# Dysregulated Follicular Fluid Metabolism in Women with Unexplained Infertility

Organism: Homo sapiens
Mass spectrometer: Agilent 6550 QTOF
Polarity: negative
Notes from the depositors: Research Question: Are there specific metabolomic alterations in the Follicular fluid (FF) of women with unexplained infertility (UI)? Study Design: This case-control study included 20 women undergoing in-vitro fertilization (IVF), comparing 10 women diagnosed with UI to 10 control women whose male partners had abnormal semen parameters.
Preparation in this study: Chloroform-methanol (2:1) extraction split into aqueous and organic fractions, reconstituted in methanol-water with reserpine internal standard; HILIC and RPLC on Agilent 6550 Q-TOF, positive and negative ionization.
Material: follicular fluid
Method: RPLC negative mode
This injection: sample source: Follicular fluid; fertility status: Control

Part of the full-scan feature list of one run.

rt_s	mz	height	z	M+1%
917	165.015	1.4e3	-	-
919	238.996	2.4e3	-	-
923	183.004	2.0e3	-	-
926	851.019	2.7e3	-	-
926	206.987	2.6e3	-	-
926	580.799	1.2e3	-	-
928	837.015	2.7e3	-	-
928	369.126	1.3e3	-	-
928	326.755	1.3e3	-	-
931	951.023	2.2e3	-	-
931	397.154	1.3e3	-	-
936	251.091	1.2e3	-	-
937	833.018	2.9e3	-	-
939	989.024	2.1e3	-	-
939	554.299	1.1e3	-	-
942	669.455	1.4e3	-	-
946	803.018	2.9e3	-	-
946	156.990	1.2e3	-	-
947	271.000	2.8e3	-	-
947	207.004	2.3e3	-	-
947	997.025	2.2e3	-	-
948	865.020	2.7e3	-	-
949	939.021	2.5e3	-	-
949	322.737	2.1e3	-	-
949	554.570	1.2e3	-	-
952	233.000	2.7e3	-	-
956	919.022	2.4e3	-	-
956	999.028	2.0e3	-	-
956	104.994	1.3e3	-	-
959	239.011	1.9e3	-	-
961	985.026	2.2e3	-	-
961	438.653	1.2e3	-	-
969	379.078	1.7e3	-	-
969	120.990	1.3e3	-	-
972	210.996	2.7e3	-	-
972	859.020	2.5e3	-	-
972	326.021	1.3e3	-	-
979	845.015	2.7e3	-	-
979	320.739	2.4e3	-	-
982	931.022	2.3e3	-	-
982	921.021	2.3e3	-	-
982	173.001	1.4e3	-	-
985	915.022	2.5e3	-	-
985	993.026	2.2e3	-	-
985	223.021	1.3e3	-	-
990	158.987	2.5e3	-	-
990	184.983	2.5e3	-	-
990	877.022	2.4e3	-	-
990	937.024	2.3e3	-	-
994	209.001	2.7e3	-	-
994	238.996	2.7e3	-	-
994	157.861	2.6e3	-	-
994	369.123	2.4e3	-	-
994	397.224	2.4e3	-	-
994	383.140	2.4e3	-	-
994	112.984	2.2e3	-	-
997	138.919	2.1e3	-	-
997	158.891	1.9e3	-	-
997	314.722	1.9e3	-	-
997	316.720	1.8e3	-	-
997	204.823	1.8e3	-	-
997	143.864	1.4e3	-	-
997	202.826	1.2e3	-	-
1001	231.876	2.7e3	-	-
1001	221.849	2.7e3	-	-
1001	223.846	2.5e3	-	-
1001	187.869	2.4e3	-	-
1001	126.903	2.1e3	-	-
1001	228.883	2.0e3	-	-
1001	141.867	1.7e3	-	-
1003	178.832	2.6e3	-	-
1005	821.560	1.3e3	1	80
1005	849.640	1.3e3	-	-
1008	737.530	2.4e3	1	61
1008	818.536	1.9e3	-	-
1008	844.554	1.5e3	-	-
1011	213.000	1.3e3	-	-
1011	171.006	9.6e2	-	-
1013	221.002	1.1e3	-	-
1013	377.253	8.5e2	-	-
1013	144.991	8.4e2	-	-
1015	143.885	2.0e3	-	-
1015	255.230	9.3e2	-	-
1015	568.358	6.9e2	-	-
1015	206.820	6.1e2	-	-
1018	506.319	2.3e3	-	-
1018	110.906	1.9e3	-	-
1018	602.295	1.1e3	-	-
1018	642.192	7.5e2	-	-
1018	312.725	5.6e2	-	-
1020	528.295	2.2e3	-	-
1020	312.994	1.1e3	-	-
1020	502.268	9.9e2	-	-
1020	478.290	9.3e2	-	-
1020	268.792	6.9e2	-	-
1020	111.006	5.6e2	-	-
1020	145.882	3.7e2	-	-
1023	588.255	1.9e3	1	36
1023	112.903	9.1e2	-	-
1023	230.880	8.1e2	-	-
1023	143.864	7.2e2	-	-
1023	154.060	6.4e2	-	-
1026	177.842	1.0e3	-	-
1026	264.778	7.4e2	-	-
1026	169.011	4.8e2	-	-
1029	196.986	7.8e2	-	-
1029	388.984	5.7e2	-	-
1031	152.880	1.4e3	-	-
1031	240.992	8.6e2	-	-
1031	118.027	7.3e2	-	-
1031	212.997	5.8e2	-	-
1031	265.848	4.7e2	-	-
1031	181.837	3.2e2	-	-
1032	234.797	4.8e2	-	-
1033	136.861	1.4e3	-	-
1033	234.999	5.7e2	-	-
1033	157.859	4.3e2	-	-
1034	179.840	7.4e2	-	-
1034	171.836	7.1e2	-	-
1034	296.996	6.5e2	-	-
1034	262.991	5.8e2	-	-
1034	361.000	4.0e2	-	-
1034	166.989	3.5e2	-	-
1035	263.849	5.8e2	-	-
1035	127.001	4.0e2	-	-
1035	195.002	3.1e2	-	-
1036	312.989	4.9e2	-	-
1036	394.994	4.1e2	-	-
1037	230.985	7.0e2	-	-
1037	169.008	4.8e2	-	-
1038	140.992	6.3e2	-	-
1038	252.991	6.2e2	-	-
1038	267.006	5.4e2	-	-
1038	258.919	4.5e2	-	-
1039	282.978	5.1e2	-	-
1039	175.931	4.8e2	-	-
1039	268.797	4.5e2	-	-
1039	232.924	3.7e2	-	-
1039	236.796	3.7e2	-	-
1041	214.991	5.5e2	-	-
1041	222.847	4.8e2	-	-
1042	156.919	1.6e3	-	-
1042	346.888	5.9e2	-	-
1042	202.921	5.6e2	-	-
1042	188.934	4.3e2	-	-
1043	140.949	2.6e3	-	-
1043	155.922	5.9e2	-	-
1043	246.998	4.2e2	-	-
1043	171.011	4.2e2	-	-
1043	180.921	3.1e2	-	-
1044	226.866	2.1e3	-	-
1044	190.889	2.0e3	-	-
1044	194.891	1.4e3	-	-
1044	131.935	1.2e3	-	-
1044	202.924	6.0e2	-	-
1044	218.984	5.5e2	-	-
1045	176.923	2.5e3	1	21
1045	139.952	7.7e2	-	-
1045	141.867	6.8e2	-	-
1045	222.843	5.5e2	-	-
1045	121.027	4.3e2	-	-
1046	148.889	2.3e3	-	-
1046	133.932	8.6e2	-	-
1046	238.890	7.0e2	-	-
1046	196.890	5.7e2	-	-
1046	149.900	5.6e2	-	-
1046	180.877	5.3e2	-	-
1046	204.919	3.9e2	-	-
1047	228.862	2.4e3	-	-
1047	252.940	6.7e2	-	-
1047	296.946	6.3e2	-	-
1047	236.935	4.3e2	-	-
1047	299.005	3.7e2	-	-
1047	270.981	3.6e2	-	-
1047	281.244	2.6e2	-	-
1048	192.888	1.7e3	-	-
1048	176.884	1.3e3	-	-
1048	170.845	1.3e3	-	-
1048	178.880	1.2e3	-	-
1048	128.994	3.9e2	-	-
1049	180.987	7.3e2	-	-
1049	222.920	5.8e2	-	-
1049	186.873	5.8e2	-	-
1049	122.984	4.6e2	-	-
1049	214.891	4.2e2	-	-
1049	317.002	2.7e2	-	-
1050	136.912	1.0e3	-	-
1050	177.840	8.5e2	-	-
1050	236.895	7.4e2	-	-
1052	212.891	1.4e3	-	-
1052	200.959	6.9e2	-	-
1052	214.924	5.5e2	-	-
1052	346.884	5.5e2	-	-
1052	258.817	3.7e2	-	-
1052	135.893	3.2e2	-	-
1053	218.929	1.4e3	-	-
1053	232.928	9.4e2	-	-
1053	114.930	6.4e2	-	-
1054	130.923	2.9e3	-	-
1054	220.924	1.8e3	-	-
